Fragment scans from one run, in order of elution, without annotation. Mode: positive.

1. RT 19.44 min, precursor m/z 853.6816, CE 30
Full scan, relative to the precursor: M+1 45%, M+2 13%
109.101	100
111.034	69
155.995	72
228.773	78
707.970	71

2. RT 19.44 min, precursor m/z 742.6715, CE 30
88.112	100
163.107	57
248.894	57
444.780	57
485.495	57
596.208	57
713.976	69

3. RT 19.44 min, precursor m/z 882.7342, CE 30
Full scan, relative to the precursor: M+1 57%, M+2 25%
439.083	51
510.931	50
696.682	48
741.677	69
882.736	100

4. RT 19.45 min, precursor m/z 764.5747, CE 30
95.086	5
96.082	3
102.127	100
175.011	4
209.787	3
516.227	3
634.563	4

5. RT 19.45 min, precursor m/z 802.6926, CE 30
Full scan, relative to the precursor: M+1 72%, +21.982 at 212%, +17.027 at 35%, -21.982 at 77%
88.579	36
98.479	31
129.713	30
184.074	100
233.953	28

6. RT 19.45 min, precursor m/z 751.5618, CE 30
88.112	100
89.116	12
343.985	5
412.823	5
425.176	6
618.777	5
641.893	5

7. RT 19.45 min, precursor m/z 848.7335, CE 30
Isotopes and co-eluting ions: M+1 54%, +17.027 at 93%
109.102	100
120.898	58
123.117	70
371.920	65
549.443	88
563.470	99
589.506	85

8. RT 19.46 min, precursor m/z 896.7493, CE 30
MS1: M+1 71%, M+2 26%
102.128	100
302.328	4
873.861	4
896.739	38

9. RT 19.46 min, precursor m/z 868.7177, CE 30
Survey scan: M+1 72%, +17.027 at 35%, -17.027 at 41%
124.096	90
133.076	100
182.095	86
264.759	85
296.864	88
311.089	83
351.905	86

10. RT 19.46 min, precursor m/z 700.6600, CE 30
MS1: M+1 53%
88.112	30
95.085	60
97.101	29
105.000	92
109.101	56
165.175	30
197.081	100
198.084	46
294.878	28
305.246	42

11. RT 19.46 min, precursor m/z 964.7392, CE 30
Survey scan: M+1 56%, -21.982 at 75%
105.070	84
107.085	84
117.070	59
121.101	45
131.086	100
184.074	70
201.164	52
215.957	48
360.979	48
485.118	48

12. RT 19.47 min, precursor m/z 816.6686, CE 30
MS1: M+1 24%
95.085	48
109.101	28
168.023	28
184.073	39
197.081	84
198.083	100
199.087	71
217.962	25

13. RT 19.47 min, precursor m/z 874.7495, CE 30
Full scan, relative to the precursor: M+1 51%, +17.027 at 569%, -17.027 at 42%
121.101	45
127.085	41
184.075	100
501.682	53
589.487	65

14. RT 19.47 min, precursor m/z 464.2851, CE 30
69.901	9
74.096	100
88.112	38
102.127	25

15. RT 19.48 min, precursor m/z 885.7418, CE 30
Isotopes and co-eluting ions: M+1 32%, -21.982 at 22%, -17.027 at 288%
178.015	60
184.074	100
294.000	64
885.737	69

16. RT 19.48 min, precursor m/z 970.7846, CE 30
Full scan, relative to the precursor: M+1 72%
134.028	6
138.102	6
149.186	6
310.311	27
402.112	7
563.503	100

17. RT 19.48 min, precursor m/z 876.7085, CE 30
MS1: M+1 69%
93.070	47
95.085	80
107.086	35
109.101	38
119.085	58
121.101	60
123.117	49
131.086	44
133.101	53
135.117	53
159.117	63
184.075	37
201.164	46
413.750	35
555.434	53
557.456	100
577.504	35
591.494	40

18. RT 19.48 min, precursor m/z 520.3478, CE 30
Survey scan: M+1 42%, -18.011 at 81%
63.863	13
66.662	15
88.112	100
102.128	39

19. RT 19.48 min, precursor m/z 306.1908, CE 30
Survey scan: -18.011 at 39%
53.537	76
55.678	87
56.602	77
69.564	75
70.263	73
71.025	75
88.475	85
98.446	90
295.807	100

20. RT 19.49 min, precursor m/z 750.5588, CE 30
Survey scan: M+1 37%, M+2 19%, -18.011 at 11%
88.112	100
109.101	3
131.860	2
183.692	3

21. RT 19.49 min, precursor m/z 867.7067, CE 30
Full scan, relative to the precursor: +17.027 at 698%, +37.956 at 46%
133.076	34
557.204	27
648.981	28
867.708	100

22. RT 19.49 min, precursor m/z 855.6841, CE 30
102.508	22
120.926	23
415.100	25
855.680	100

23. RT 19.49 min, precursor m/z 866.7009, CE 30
561.484	85
589.514	99
761.628	81
866.691	100

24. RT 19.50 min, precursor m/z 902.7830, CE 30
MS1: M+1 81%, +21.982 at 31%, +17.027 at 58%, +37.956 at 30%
95.085	100
107.086	54
109.101	55
113.958	46
117.070	56
119.085	53
121.101	66
124.022	42
131.086	91
184.072	45
563.508	56
583.472	47
589.517	42
817.608	67

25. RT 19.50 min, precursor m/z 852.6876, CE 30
95.085	87
103.916	67
143.888	75
184.072	100
200.013	64
313.272	85
510.099	79

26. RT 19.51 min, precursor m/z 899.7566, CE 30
127.077	39
131.086	49
151.183	45
184.073	72
201.164	48
325.272	44
739.129	36
817.615	100

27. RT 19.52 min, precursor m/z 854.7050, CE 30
327.613	70
634.976	85
647.233	100

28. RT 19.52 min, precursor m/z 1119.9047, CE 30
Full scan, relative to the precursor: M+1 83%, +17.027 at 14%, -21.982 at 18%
310.309	47
341.306	44
549.593	26
625.519	100

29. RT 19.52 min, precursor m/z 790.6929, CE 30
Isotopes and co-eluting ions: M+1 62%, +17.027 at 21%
89.060	77
133.086	38
184.073	100
206.260	38
365.841	31

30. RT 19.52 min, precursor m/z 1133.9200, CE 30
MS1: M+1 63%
122.606	29
123.783	32
516.654	35
625.524	100

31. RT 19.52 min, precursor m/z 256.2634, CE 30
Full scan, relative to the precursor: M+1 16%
82.406	12
84.939	10
109.406	10
256.263	100

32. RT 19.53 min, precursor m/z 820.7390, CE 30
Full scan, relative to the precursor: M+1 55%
88.112	51
102.128	100
184.074	65
345.859	43
349.848	42
514.256	42
541.435	39
713.171	51

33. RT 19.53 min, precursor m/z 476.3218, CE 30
88.112	100
102.128	46
149.011	28
154.105	30
245.802	28
300.795	26
328.135	29
391.444	28
427.809	31

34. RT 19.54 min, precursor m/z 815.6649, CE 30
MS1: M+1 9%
174.067	39
184.074	89
197.082	100
220.898	46
243.019	43
612.965	51
648.605	47

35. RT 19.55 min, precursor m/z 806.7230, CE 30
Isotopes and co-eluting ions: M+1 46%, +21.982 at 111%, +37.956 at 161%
88.112	100
184.074	69
296.526	27

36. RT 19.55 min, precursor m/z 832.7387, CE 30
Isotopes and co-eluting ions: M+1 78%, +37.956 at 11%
88.112	100
102.128	52
166.882	21
184.074	50
440.476	21
624.318	26

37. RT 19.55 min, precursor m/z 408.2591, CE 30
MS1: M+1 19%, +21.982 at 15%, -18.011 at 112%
88.112	100
89.059	79
101.061	74
133.087	72
193.957	55
195.122	81
236.186	52
338.166	56
396.829	57

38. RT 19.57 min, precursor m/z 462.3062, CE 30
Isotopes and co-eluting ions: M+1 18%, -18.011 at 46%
88.112	100
97.077	18
102.128	46
157.206	25

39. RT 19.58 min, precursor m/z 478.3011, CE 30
88.112	100

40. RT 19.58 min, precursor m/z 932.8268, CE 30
109.102	87
135.118	100
149.133	78
163.148	89
241.202	70
261.223	87
277.215	75
424.036	77
603.531	82
605.557	71
678.256	78

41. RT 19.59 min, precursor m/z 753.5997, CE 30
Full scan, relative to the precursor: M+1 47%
88.112	13
123.117	5
184.074	8
297.243	8
398.942	5
513.394	9
541.425	7
595.416	5
753.601	100

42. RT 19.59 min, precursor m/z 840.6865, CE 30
95.085	88
107.086	58
229.910	54
331.052	68
342.335	52
520.447	100
783.029	68

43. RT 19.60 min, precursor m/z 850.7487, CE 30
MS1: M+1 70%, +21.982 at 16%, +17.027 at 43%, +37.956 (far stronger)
93.070	51
95.022	31
95.086	100
97.010	32
109.101	69
119.086	49
121.101	49
123.118	38
131.086	43
135.116	65
184.074	39
225.166	31
325.275	51
338.931	37
537.488	99
564.920	34
589.519	64
591.506	71

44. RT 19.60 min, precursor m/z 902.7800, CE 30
95.085	78
105.070	48
109.101	35
117.070	44
121.101	56
131.085	36
135.117	34
145.101	40
173.133	50
184.074	76
583.476	100
617.530	39

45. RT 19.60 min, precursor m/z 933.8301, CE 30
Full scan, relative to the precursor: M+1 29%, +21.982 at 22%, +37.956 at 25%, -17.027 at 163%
109.102	100
126.429	93
170.644	96

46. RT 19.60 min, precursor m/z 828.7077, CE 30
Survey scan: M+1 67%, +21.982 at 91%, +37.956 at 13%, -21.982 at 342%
184.075	100
210.967	78
532.302	90
800.390	80

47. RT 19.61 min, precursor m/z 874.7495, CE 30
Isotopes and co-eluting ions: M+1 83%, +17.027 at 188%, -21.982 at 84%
109.100	71
135.118	66
184.074	100
222.861	66
860.558	98
869.925	75

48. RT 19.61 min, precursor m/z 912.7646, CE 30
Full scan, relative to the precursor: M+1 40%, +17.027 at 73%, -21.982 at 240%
121.101	62
184.074	100
313.034	64
575.511	97

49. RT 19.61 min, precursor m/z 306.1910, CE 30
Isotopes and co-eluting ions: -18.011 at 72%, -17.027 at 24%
112.972	96
129.144	100
143.928	97
154.131	82

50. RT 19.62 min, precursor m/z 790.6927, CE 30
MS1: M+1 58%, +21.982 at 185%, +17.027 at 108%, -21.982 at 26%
89.060	86
121.102	84
133.086	71
184.074	100
492.415	54
493.423	65
546.461	86
547.469	84

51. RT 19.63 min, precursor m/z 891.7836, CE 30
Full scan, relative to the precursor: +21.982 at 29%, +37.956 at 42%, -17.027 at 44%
93.070	43
95.086	100
105.070	44
109.101	60
119.086	36
121.101	37
163.148	45
184.073	37
201.164	40
288.761	37
575.494	47
576.503	37
598.498	74
598.628	35
640.706	35
797.391	42

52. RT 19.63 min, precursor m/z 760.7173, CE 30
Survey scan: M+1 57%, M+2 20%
88.112	100
89.060	5
133.086	8
157.677	4
264.383	3

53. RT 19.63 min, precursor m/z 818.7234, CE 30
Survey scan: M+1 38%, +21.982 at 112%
88.112	100
184.074	58
530.610	36

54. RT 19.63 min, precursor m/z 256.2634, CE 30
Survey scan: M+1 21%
215.770	9
228.103	9
256.263	100

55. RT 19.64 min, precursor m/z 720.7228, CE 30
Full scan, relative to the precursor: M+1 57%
88.112	100
238.118	9
344.267	8
414.577	9

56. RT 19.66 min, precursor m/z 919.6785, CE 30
147.019	8
237.915	7
289.309	7
307.092	7
556.406	7
589.751	8
617.452	13
748.049	9
919.683	100

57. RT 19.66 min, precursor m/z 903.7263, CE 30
95.085	100
105.070	36
107.086	52
109.101	40
119.086	48
121.101	71
123.118	28
131.086	37
133.102	40
135.117	84
184.074	40
279.232	31
423.988	36
490.136	30
589.522	85
590.519	63
903.717	45

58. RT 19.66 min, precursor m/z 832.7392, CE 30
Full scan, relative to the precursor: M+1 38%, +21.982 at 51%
88.112	100
111.054	15
184.075	32
489.083	13
815.947	14

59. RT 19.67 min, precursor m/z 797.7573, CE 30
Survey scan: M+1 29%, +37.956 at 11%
88.112	100
184.863	13
228.301	13
458.005	14

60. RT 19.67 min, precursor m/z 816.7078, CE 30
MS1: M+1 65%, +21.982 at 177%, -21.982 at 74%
184.074	100
387.957	52
420.922	53
566.439	56

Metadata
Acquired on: Thermo Orbitrap ID-X Tribrid
Sample: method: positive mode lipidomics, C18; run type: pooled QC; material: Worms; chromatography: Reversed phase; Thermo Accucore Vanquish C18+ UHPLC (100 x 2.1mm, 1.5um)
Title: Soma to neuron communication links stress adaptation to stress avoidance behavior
